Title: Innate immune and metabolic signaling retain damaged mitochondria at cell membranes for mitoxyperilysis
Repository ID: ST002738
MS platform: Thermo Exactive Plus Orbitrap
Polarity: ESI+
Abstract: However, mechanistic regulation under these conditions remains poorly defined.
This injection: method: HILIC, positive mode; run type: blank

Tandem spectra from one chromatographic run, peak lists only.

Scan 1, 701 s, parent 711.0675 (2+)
{"MZ": [71.037,88.064,177.044,179.041,181.038,216.293,269.669,283.050,285.046,338.050,352.664,505.504,507.863,593.871], "height": [0.12,0.04,1.00,0.69,0.07,0.02,0.02,0.10,0.16,0.03,0.02,0.03,0.02,0.02]}

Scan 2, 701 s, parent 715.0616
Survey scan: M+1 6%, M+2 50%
{"MZ": [71.037,73.034,88.064,90.061,177.044,179.041,181.038,283.049,285.047,287.044,289.040,338.049,340.047,561.206], "height": [0.09,0.04,0.04,0.03,0.72,1.00,0.39,0.03,0.10,0.14,0.08,0.08,0.04,0.02]}

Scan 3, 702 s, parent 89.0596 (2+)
{"MZ": [51.896,56.524,58.029,58.856,60.025,67.547,72.044,72.081,76.135,80.411,89.060,102.721,107.946,109.969], "height": [0.02,0.02,0.06,0.02,0.02,0.03,0.07,0.03,0.03,0.03,1.00,0.03,0.03,0.03]}

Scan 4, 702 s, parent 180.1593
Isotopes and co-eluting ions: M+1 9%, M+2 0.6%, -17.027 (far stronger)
{"MZ": [100.135,123.902,162.924,174.973], "height": [0.57,0.68,0.61,1.00]}

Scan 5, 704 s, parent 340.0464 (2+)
{"MZ": [58.065,58.422,71.037,73.034,93.485,111.817,124.143,132.072,136.724,148.467,158.647,166.495,269.510,275.981], "height": [0.40,0.35,1.00,0.90,0.34,0.35,0.44,0.43,0.42,0.41,0.43,0.39,0.45,0.52]}

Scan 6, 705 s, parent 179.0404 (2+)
{"MZ": [81.070,91.621,95.086,105.070,109.101,119.086,133.065,133.101,137.096,137.923,151.112,155.933,161.096,161.132], "height": [0.23,0.38,0.27,0.43,0.26,0.21,0.67,0.27,0.36,0.37,0.22,0.90,1.00,0.26]}

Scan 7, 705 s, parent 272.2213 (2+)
{"MZ": [58.065,67.054,81.070,84.081,98.096,99.080,115.039,123.117,127.075,133.050,140.143,159.102,272.221], "height": [1.00,0.02,0.06,0.06,0.12,0.11,0.06,0.25,0.03,0.02,0.07,0.13,0.09]}

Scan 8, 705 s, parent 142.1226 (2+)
{"MZ": [55.055,57.070,59.049,59.061,60.045,83.086,84.081,91.621,100.087,101.096,114.091,118.967,125.107,142.123], "height": [0.49,1.00,0.02,0.05,0.13,0.12,0.02,0.02,0.02,0.10,0.02,0.12,0.02,0.11]}

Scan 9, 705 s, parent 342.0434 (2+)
{"MZ": [70.470,71.037,73.034,87.044,99.813,118.977,122.496,125.278,146.722,175.688,190.120,214.272,228.234,261.118], "height": [0.59,0.59,1.00,0.68,0.68,0.67,0.68,0.63,0.63,0.64,0.68,0.60,0.86,0.69]}

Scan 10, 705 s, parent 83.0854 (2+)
{"MZ": [53.003,53.039,55.055,83.086], "height": [0.04,0.04,1.00,0.08]}

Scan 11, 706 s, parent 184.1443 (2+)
{"MZ": [59.061,82.065,84.081,96.081,102.091,104.107,125.107,126.091,184.145], "height": [0.06,0.01,0.19,0.09,0.01,0.02,1.00,0.03,0.06]}

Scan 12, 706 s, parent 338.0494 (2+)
{"MZ": [58.065,71.037,82.065,112.076,123.117,132.760,138.128,154.086,155.090,182.081,183.085,183.149,204.782,306.972], "height": [1.00,0.37,0.12,0.16,0.15,0.09,0.40,0.19,0.20,0.44,0.60,0.19,0.12,0.10]}

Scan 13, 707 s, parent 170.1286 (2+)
{"MZ": [59.061,68.050,70.065,92.049,93.057,111.092,112.076,170.129], "height": [0.06,0.07,0.13,0.03,0.03,1.00,0.04,0.12]}

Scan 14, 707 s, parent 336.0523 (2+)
{"MZ": [58.065,71.037,72.226,82.250,92.269,102.091,121.090,123.117,146.939,193.053,202.108,248.477,278.862,320.645], "height": [0.29,0.25,0.18,0.18,0.18,0.35,0.18,0.29,0.18,0.26,1.00,0.19,0.23,0.21]}

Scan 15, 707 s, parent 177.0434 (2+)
{"MZ": [59.049,96.995,107.085,116.972,121.101,131.085,135.117,135.926,139.755,144.628,149.023,153.937,159.047,159.081], "height": [0.10,0.08,0.06,0.07,0.09,0.08,0.08,0.45,0.07,0.06,0.13,1.00,0.08,0.22]}

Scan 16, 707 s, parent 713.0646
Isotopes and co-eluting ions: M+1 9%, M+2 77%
{"MZ": [71.037,73.034,88.064,177.044,179.041,181.038,283.050,285.047,287.044,336.053,338.050,340.047,441.260,585.916], "height": [0.13,0.06,0.08,0.92,1.00,0.23,0.08,0.16,0.11,0.02,0.07,0.06,0.02,0.02]}

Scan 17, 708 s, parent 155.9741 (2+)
{"MZ": [58.065,73.076,82.073,83.049,84.081,91.622,97.076,111.985,114.102,132.958,136.289,141.534,150.969,165.865], "height": [1.00,0.14,0.07,0.12,0.09,0.29,0.78,0.08,0.07,0.32,0.06,0.06,0.40,0.07]}

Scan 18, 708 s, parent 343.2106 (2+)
{"MZ": [57.070,75.992,111.008,139.003,157.013,175.024], "height": [0.15,0.06,0.04,1.00,1.00,0.03]}

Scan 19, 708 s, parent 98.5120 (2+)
{"MZ": [52.601,55.866,56.965,57.045,57.070,63.367,71.049,75.148,78.555,79.087,81.045,81.070,91.118,116.986], "height": [0.11,0.11,0.54,0.80,0.19,0.12,0.16,0.14,0.11,0.13,1.00,0.19,0.13,0.17]}

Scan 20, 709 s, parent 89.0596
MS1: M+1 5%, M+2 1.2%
{"MZ": [58.029,69.083,72.044,72.081,89.060], "height": [0.07,0.03,0.14,0.04,1.00]}

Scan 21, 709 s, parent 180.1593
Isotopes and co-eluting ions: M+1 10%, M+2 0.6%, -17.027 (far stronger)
{"MZ": [59.918,66.909,76.908,88.867,155.113], "height": [0.90,0.85,0.83,0.94,1.00]}

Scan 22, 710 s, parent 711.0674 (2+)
{"MZ": [71.037,88.064,103.040,177.044,179.041,181.038,241.219,283.050,285.047,287.044,301.756,308.528,338.049,339.236], "height": [0.12,0.02,0.02,1.00,0.62,0.05,0.02,0.11,0.14,0.02,0.02,0.02,0.07,0.02]}

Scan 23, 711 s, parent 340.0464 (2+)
{"MZ": [60.620,71.037,73.034,73.803,76.008,78.840,80.434,83.004,91.623,187.117], "height": [0.29,1.00,0.70,0.39,0.33,0.36,0.36,0.34,0.43,0.39]}

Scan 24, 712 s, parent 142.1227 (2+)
{"MZ": [53.003,55.055,57.070,59.061,60.045,69.070,83.086,100.087,101.096,114.092,116.161,118.967,125.107,142.123], "height": [0.01,0.44,1.00,0.07,0.11,0.01,0.14,0.03,0.06,0.02,0.01,0.13,0.02,0.18]}

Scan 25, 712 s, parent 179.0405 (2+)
{"MZ": [59.049,91.622,95.085,118.149,119.085,133.065,133.101,137.096,137.923,155.933,161.096,161.133,164.040,186.004], "height": [0.18,0.79,0.23,0.17,0.28,0.19,0.29,0.33,0.22,0.79,1.00,0.26,0.33,0.17]}

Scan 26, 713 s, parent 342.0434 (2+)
{"MZ": [71.037,73.034,82.735,83.476,91.622,95.170,96.137,114.271,121.707,135.022,147.574,151.176,168.104,188.227], "height": [0.19,0.18,0.14,0.17,1.00,0.14,0.13,0.17,0.16,0.18,0.15,0.16,0.17,0.16]}

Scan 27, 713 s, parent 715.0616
{"MZ": [71.037,73.034,88.064,90.061,177.044,179.041,181.038,258.203,285.046,287.044,425.996,501.507,683.040,697.009], "height": [0.09,0.07,0.04,0.03,0.52,1.00,0.34,0.02,0.15,0.11,0.02,0.02,0.02,0.02]}

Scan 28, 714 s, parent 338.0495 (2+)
{"MZ": [58.065,71.037,96.995,98.097,100.145,125.134,154.086,155.090,176.799,177.044,182.081,183.085,224.995,315.349], "height": [1.00,0.61,0.21,0.71,0.14,0.13,0.52,0.20,0.13,0.15,0.85,0.94,0.64,0.15]}

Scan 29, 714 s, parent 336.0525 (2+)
{"MZ": [58.065,71.037,81.070,84.081,98.096,102.091,123.117,140.144,193.052,195.345,202.107,212.165,222.996,285.840], "height": [1.00,0.15,0.27,0.09,0.44,0.90,0.60,0.15,0.09,0.09,0.77,0.10,0.60,0.09]}

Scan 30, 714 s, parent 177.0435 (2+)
{"MZ": [59.049,81.070,91.622,111.989,121.101,131.086,135.117,135.926,149.023,153.937,159.047,159.081,159.117,171.948], "height": [0.13,0.08,0.37,0.07,0.11,0.25,0.10,0.56,0.32,1.00,0.09,0.24,0.07,0.09]}

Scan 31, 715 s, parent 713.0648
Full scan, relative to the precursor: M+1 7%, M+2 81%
{"MZ": [71.037,73.034,88.064,177.044,179.041,181.038,283.050,285.047,287.044,338.049,340.047,342.044,473.199,638.689], "height": [0.13,0.03,0.09,0.90,1.00,0.21,0.06,0.18,0.10,0.08,0.07,0.02,0.02,0.02]}

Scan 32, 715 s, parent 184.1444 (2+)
{"MZ": [59.061,68.050,72.044,80.049,82.065,84.081,96.081,102.091,104.107,125.107,126.091,128.107,184.145], "height": [0.05,0.01,0.04,0.01,0.01,0.19,0.08,0.01,0.04,1.00,0.03,0.24,0.07]}

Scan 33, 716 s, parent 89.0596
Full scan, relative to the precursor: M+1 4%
{"MZ": [55.072,68.091,72.044,72.081,89.060], "height": [0.02,0.02,0.12,0.03,1.00]}

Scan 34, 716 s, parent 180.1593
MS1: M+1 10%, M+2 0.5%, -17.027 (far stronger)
{"MZ": [83.083,88.875,174.973], "height": [0.79,0.74,1.00]}

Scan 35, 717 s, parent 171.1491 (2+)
{"MZ": [55.055,58.065,59.061,68.050,70.065,71.069,72.044,83.086,89.071,97.065,111.092,112.095,171.149], "height": [0.04,0.01,0.02,0.02,0.03,0.02,0.52,0.14,0.83,0.01,0.10,0.26,1.00]}

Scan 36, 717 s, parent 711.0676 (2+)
{"MZ": [71.037,73.034,88.064,177.044,179.041,181.038,283.050,285.046,287.044,336.054,338.050,358.577,414.308,429.721], "height": [0.14,0.02,0.03,1.00,0.63,0.09,0.10,0.14,0.02,0.02,0.07,0.02,0.02,0.02]}

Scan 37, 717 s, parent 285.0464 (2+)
{"MZ": [57.070,58.065,67.054,69.070,71.086,81.070,83.086,91.621,91.623,95.086,97.101,109.101,123.117,279.945], "height": [0.30,0.33,0.24,0.94,0.27,1.00,0.70,0.29,0.55,0.85,0.31,0.56,0.53,0.24]}

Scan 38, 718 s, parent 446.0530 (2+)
{"MZ": [58.065,59.645,71.037,73.034,88.064,177.044,179.041,181.038,181.184,247.951,272.196,327.031,346.035,391.651], "height": [0.05,0.05,0.39,0.17,0.04,0.87,1.00,0.21,0.04,0.04,0.04,0.05,0.05,0.05]}

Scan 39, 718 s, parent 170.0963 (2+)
{"MZ": [59.061,68.050,70.065,92.049,93.057,111.092,112.076,170.097], "height": [0.07,0.07,0.14,0.02,0.02,1.00,0.04,0.30]}

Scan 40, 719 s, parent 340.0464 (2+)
{"MZ": [71.037,73.034,78.068,98.234,99.159,118.086,130.124,141.336,165.664,178.344,186.706,190.824,204.044,209.549], "height": [0.83,0.61,0.43,0.44,0.44,1.00,0.47,0.54,0.50,0.48,0.43,0.55,0.49,0.52]}

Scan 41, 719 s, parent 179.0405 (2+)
{"MZ": [91.621,91.623,119.086,121.064,121.101,133.101,137.082,137.096,137.923,151.112,155.934,161.096,161.132,164.040], "height": [0.49,0.51,0.33,0.37,0.32,0.47,0.76,0.41,1.00,0.29,0.97,0.50,0.90,0.50]}

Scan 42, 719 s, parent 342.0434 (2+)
{"MZ": [58.065,73.034,87.044,107.549,130.397,134.810,158.591,216.438,247.150,247.953,267.561,293.457,294.683,310.224], "height": [1.00,0.78,0.68,0.68,0.60,0.67,0.68,0.65,0.72,0.62,0.68,0.67,0.78,0.63]}

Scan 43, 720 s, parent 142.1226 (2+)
{"MZ": [55.055,57.070,59.049,59.061,60.045,69.070,83.086,84.081,100.087,101.096,114.091,118.967,125.107,142.123], "height": [0.51,1.00,0.04,0.10,0.12,0.01,0.15,0.02,0.02,0.07,0.04,0.12,0.04,0.16]}

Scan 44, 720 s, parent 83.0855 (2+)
{"MZ": [53.003,53.039,55.055,83.085], "height": [0.03,0.03,1.00,0.08]}

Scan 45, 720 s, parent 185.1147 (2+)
{"MZ": [57.070,67.054,69.070,85.084,97.084,100.112,112.076,125.107,126.111,128.107,129.018,167.107,167.154,185.115], "height": [0.05,0.05,0.05,0.07,0.05,0.14,0.06,0.26,0.97,0.05,0.16,0.05,0.15,1.00]}

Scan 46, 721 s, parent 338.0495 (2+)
{"MZ": [58.065,71.037,73.034,96.995,98.097,123.834,155.090,164.973,182.081,183.085,224.995,273.288,276.721,319.276], "height": [1.00,0.58,0.14,0.13,0.87,0.12,0.38,0.41,0.58,0.81,0.48,0.12,0.11,0.12]}

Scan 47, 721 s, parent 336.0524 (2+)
{"MZ": [58.065,71.037,81.070,98.096,102.091,123.117,162.975,169.675,202.108,222.997,246.154,285.180,323.273,331.634], "height": [1.00,0.17,0.14,0.92,0.39,0.16,0.14,0.09,0.18,0.61,0.09,0.10,0.10,0.09]}

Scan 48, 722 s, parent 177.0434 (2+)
{"MZ": [59.049,91.621,95.978,121.101,131.085,135.927,135.932,143.910,149.023,153.937,159.047,159.081,159.117,185.465], "height": [0.16,0.63,0.08,0.14,0.07,0.64,0.10,0.08,0.31,1.00,0.16,0.11,0.28,0.08]}

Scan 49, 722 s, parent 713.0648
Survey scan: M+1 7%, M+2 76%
{"MZ": [71.037,73.034,88.064,90.061,177.044,179.041,181.038,232.044,283.050,285.047,287.044,336.053,338.049,340.047], "height": [0.16,0.03,0.05,0.02,0.78,1.00,0.24,0.02,0.07,0.22,0.09,0.02,0.06,0.03]}

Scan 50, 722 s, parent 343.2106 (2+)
{"MZ": [57.070,75.993,77.990,111.008,139.003,157.013], "height": [0.15,0.05,0.01,0.05,1.00,0.96]}

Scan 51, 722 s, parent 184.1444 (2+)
{"MZ": [59.061,82.065,84.081,96.081,125.107,126.091,128.107,184.145], "height": [0.06,0.01,0.16,0.08,1.00,0.02,0.04,0.09]}

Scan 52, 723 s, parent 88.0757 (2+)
{"MZ": [56.050,60.045,70.065,72.998,88.076], "height": [0.01,0.01,0.24,0.04,1.00]}

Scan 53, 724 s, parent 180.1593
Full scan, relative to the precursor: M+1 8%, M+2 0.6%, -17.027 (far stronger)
{"MZ": [88.949,143.022], "height": [0.97,1.00]}

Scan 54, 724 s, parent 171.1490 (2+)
{"MZ": [55.055,59.061,68.050,69.053,70.065,71.069,72.044,83.086,89.071,111.092,112.089,112.095,171.149], "height": [0.04,0.01,0.01,0.01,0.03,0.01,0.51,0.15,0.78,0.12,0.03,0.25,1.00]}

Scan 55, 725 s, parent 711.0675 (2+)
{"MZ": [71.037,73.034,88.064,158.420,177.044,179.041,181.038,265.971,283.050,285.047,287.044,336.051,338.050,635.422], "height": [0.12,0.02,0.06,0.02,1.00,0.69,0.07,0.02,0.13,0.12,0.03,0.02,0.10,0.01]}

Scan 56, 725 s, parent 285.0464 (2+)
{"MZ": [57.070,58.065,67.054,69.070,81.070,83.086,95.086,97.101,98.096,109.101,110.097,123.117,140.143,278.946], "height": [0.15,0.82,0.06,0.20,0.16,0.07,0.17,0.11,0.05,0.15,0.11,0.07,1.00,0.12]}

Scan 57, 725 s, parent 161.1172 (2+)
{"MZ": [55.055,59.049,62.878,63.716,87.044,91.054,91.702,94.466,105.070,105.751,119.086,120.396,133.065,133.101], "height": [0.06,0.11,0.06,0.06,1.00,0.07,0.06,0.06,0.11,0.06,0.10,0.06,0.11,0.10]}

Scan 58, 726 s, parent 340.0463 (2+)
{"MZ": [71.037,73.034,87.361,87.548,91.621,109.841,118.086,192.929,215.634,223.655,232.858,291.969,316.736,343.919], "height": [1.00,0.39,0.16,0.17,0.30,0.19,0.19,0.20,0.18,0.20,0.21,0.19,0.21,0.22]}

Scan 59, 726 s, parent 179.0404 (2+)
{"MZ": [59.049,81.070,96.499,109.101,114.598,119.086,121.065,137.096,137.923,154.393,155.933,161.097,161.132,164.040], "height": [0.40,0.32,0.26,0.30,0.26,0.29,0.39,0.36,1.00,0.26,0.97,0.49,0.31,0.24]}

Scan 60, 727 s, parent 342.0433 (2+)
{"MZ": [58.065,64.591,68.199,73.034,100.817,101.803,114.127,114.334,141.363,160.183,209.486,211.663,217.244,305.386], "height": [0.71,0.67,0.70,1.00,0.67,0.65,0.70,0.65,0.75,0.70,0.75,0.77,0.72,0.81]}

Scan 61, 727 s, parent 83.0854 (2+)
{"MZ": [53.003,53.039,55.055,83.086], "height": [0.03,0.04,1.00,0.08]}

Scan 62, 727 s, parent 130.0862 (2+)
{"MZ": [86.006,87.004,88.076,88.112,89.060,112.076,130.086], "height": [0.09,0.03,0.03,0.18,1.00,0.04,0.04]}

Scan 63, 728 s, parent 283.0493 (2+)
{"MZ": [57.070,58.065,69.070,81.070,83.085,89.060,95.085,97.101,107.085,109.101,123.117,230.263,251.501,277.949], "height": [0.26,0.31,0.27,0.32,0.28,1.00,0.64,0.18,0.23,0.28,0.29,0.20,0.20,0.22]}

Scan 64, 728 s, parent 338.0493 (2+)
{"MZ": [57.070,58.065,71.037,73.034,134.950,154.086,155.090,172.483,179.040,182.081,183.085,192.238,234.233,274.119], "height": [0.16,0.14,0.33,0.17,0.13,0.31,0.24,0.13,0.14,0.77,1.00,0.15,0.15,0.14]}

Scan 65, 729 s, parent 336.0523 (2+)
{"MZ": [54.339,58.065,64.416,68.349,71.037,91.457,98.097,102.581,130.102,139.199,184.807,239.971,293.224,337.570], "height": [0.72,0.68,0.84,0.64,1.00,0.83,0.83,0.70,0.86,0.75,0.74,0.94,0.77,0.93]}

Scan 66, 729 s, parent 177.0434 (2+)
{"MZ": [59.049,90.017,91.620,91.624,93.070,94.899,107.086,131.086,135.926,146.557,149.024,153.937,159.081,159.117], "height": [0.35,0.12,0.36,0.47,0.10,0.12,0.16,0.12,0.77,0.10,0.45,1.00,0.15,0.40]}

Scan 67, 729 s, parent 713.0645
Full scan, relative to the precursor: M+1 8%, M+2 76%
{"MZ": [71.037,73.034,88.064,90.061,177.044,179.041,181.038,232.044,283.050,285.047,287.044,289.041,338.049,340.047], "height": [0.15,0.05,0.09,0.02,0.85,1.00,0.22,0.02,0.06,0.23,0.11,0.02,0.07,0.07]}

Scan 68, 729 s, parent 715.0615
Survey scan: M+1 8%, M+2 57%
{"MZ": [71.037,73.034,88.064,90.061,177.044,179.041,181.038,183.035,285.047,287.043,289.041,338.050,340.046,342.043], "height": [0.12,0.06,0.06,0.02,0.63,1.00,0.39,0.03,0.12,0.14,0.05,0.06,0.06,0.03]}

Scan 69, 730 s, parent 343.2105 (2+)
{"MZ": [57.070,68.997,75.992,111.008,139.003,157.013,175.024], "height": [0.17,0.01,0.06,0.05,0.99,1.00,0.02]}

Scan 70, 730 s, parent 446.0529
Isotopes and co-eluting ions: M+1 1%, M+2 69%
{"MZ": [71.037,73.034,80.948,85.934,86.019,88.064,106.969,177.044,179.041,181.038,407.264], "height": [0.35,0.07,0.03,0.03,0.03,0.19,0.03,0.79,1.00,0.21,0.04]}

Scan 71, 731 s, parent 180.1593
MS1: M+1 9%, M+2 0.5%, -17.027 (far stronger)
{"MZ": [58.923,75.948,75.982,78.052,130.883,156.921,160.981], "height": [0.68,0.84,1.00,0.82,0.98,0.82,0.84]}

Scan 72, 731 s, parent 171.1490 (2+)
{"MZ": [55.055,59.061,68.050,70.065,71.069,72.044,83.086,89.071,111.092,112.095,171.149], "height": [0.04,0.02,0.01,0.03,0.02,0.47,0.14,0.78,0.09,0.23,1.00]}

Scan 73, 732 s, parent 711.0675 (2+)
{"MZ": [71.037,73.034,88.064,177.044,179.041,181.038,283.050,285.046,287.044,336.053,338.050,340.045,360.766,541.977], "height": [0.11,0.02,0.06,1.00,0.70,0.06,0.12,0.12,0.02,0.03,0.04,0.02,0.02,0.02]}

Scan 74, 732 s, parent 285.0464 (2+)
{"MZ": [57.070,58.065,67.054,69.070,71.049,81.070,82.065,83.085,95.085,109.101,123.117,133.101,140.143,278.946], "height": [0.14,0.77,0.08,0.13,0.08,0.19,0.08,0.15,0.24,0.16,0.14,0.07,1.00,0.07]}

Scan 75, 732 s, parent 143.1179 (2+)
{"MZ": [55.055,57.070,58.073,59.061,69.070,70.073,71.060,84.081,85.065,96.081,97.065,102.091,125.107,143.118], "height": [0.01,0.01,0.01,0.04,0.02,0.01,0.04,0.04,0.01,0.02,0.01,0.02,0.23,1.00]}

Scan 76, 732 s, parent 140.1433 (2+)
{"MZ": [58.065,98.071,98.975,116.972,116.986,122.071,140.143], "height": [1.00,0.02,0.01,0.06,0.01,0.01,0.31]}

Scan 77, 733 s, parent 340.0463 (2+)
{"MZ": [64.159,71.037,73.034,84.292,90.488,91.622,115.769,126.212,138.456,142.547,178.193,179.040,257.669,362.033], "height": [0.21,1.00,0.58,0.23,0.21,0.48,0.23,0.27,0.23,0.26,0.22,0.38,0.27,0.30]}

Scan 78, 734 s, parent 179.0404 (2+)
{"MZ": [59.049,76.518,90.948,91.622,97.850,105.070,106.363,119.086,121.065,133.101,155.933,161.096,164.040,183.197], "height": [0.21,0.19,0.19,0.20,0.23,0.23,0.19,0.27,0.24,0.40,1.00,0.83,0.32,0.21]}

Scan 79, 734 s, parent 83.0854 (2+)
{"MZ": [53.003,53.039,55.055,83.085], "height": [0.03,0.03,1.00,0.08]}

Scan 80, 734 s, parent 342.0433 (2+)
{"MZ": [58.448,73.034,91.622,123.431,125.278,154.049,157.226,168.170,194.221,218.042,219.318,226.142,314.515,338.789], "height": [0.72,0.94,1.00,0.69,0.79,0.73,0.77,0.69,0.82,0.70,0.73,0.72,0.87,0.74]}

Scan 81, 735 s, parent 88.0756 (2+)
{"MZ": [56.050,60.045,70.065,72.998,88.076], "height": [0.01,0.02,0.23,0.03,1.00]}

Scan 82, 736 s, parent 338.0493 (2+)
{"MZ": [71.037,73.034,93.269,154.087,155.090,179.041,182.082,183.085,210.688,231.210,256.263,283.373,306.702,352.967], "height": [1.00,0.16,0.13,0.27,0.22,0.18,0.58,0.64,0.14,0.11,0.13,0.14,0.12,0.14]}

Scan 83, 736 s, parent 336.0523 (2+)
{"MZ": [71.037,76.892,84.176,93.555,95.317,106.761,118.939,142.985,248.958,248.971,252.157,254.554,265.484,289.568], "height": [1.00,0.22,0.22,0.22,0.21,0.22,0.25,0.22,0.32,0.25,0.24,0.24,0.25,0.24]}

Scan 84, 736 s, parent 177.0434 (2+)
{"MZ": [59.049,91.620,91.623,94.899,96.995,121.101,131.086,135.926,145.167,149.024,149.097,153.937,159.080,159.117], "height": [0.15,0.13,0.44,0.08,0.09,0.09,0.27,0.40,0.07,0.10,0.09,1.00,0.16,0.12]}

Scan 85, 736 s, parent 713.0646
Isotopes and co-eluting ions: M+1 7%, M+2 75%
{"MZ": [71.037,73.034,88.064,177.044,179.041,181.038,230.048,283.050,285.046,287.044,336.052,338.050,340.047,676.895], "height": [0.19,0.05,0.07,0.88,1.00,0.25,0.02,0.07,0.18,0.10,0.02,0.06,0.07,0.02]}

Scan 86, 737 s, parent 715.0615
{"MZ": [71.037,73.034,88.064,177.044,179.041,181.038,283.050,285.046,287.044,289.041,338.050,340.047,508.389,576.389], "height": [0.13,0.04,0.08,0.62,1.00,0.35,0.02,0.12,0.10,0.03,0.03,0.04,0.02,0.02]}

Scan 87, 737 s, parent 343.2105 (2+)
{"MZ": [57.070,68.997,75.992,111.008,139.003,157.013,175.024], "height": [0.15,0.02,0.04,0.05,1.00,0.99,0.03]}

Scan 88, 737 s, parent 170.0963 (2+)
{"MZ": [59.061,68.050,70.065,92.049,93.057,111.092,112.076,170.096], "height": [0.06,0.06,0.14,0.02,0.02,1.00,0.04,0.32]}

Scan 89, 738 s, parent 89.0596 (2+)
{"MZ": [53.124,58.029,65.992,68.330,69.191,71.228,72.044,72.081,72.112,89.060,91.621,91.623,93.277,93.649], "height": [0.02,0.03,0.03,0.02,0.03,0.02,0.06,0.04,0.03,1.00,0.03,0.04,0.03,0.03]}

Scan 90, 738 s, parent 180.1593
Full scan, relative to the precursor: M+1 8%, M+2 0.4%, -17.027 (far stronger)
{"MZ": [60.064,84.071,96.974,100.961,113.004,116.002,147.132], "height": [0.75,0.82,0.78,0.79,0.79,1.00,0.86]}

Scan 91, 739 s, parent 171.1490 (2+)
{"MZ": [55.055,59.061,68.050,70.065,71.069,72.044,83.086,89.071,111.092,112.095,171.149], "height": [0.04,0.02,0.01,0.04,0.02,0.50,0.15,0.86,0.09,0.22,1.00]}
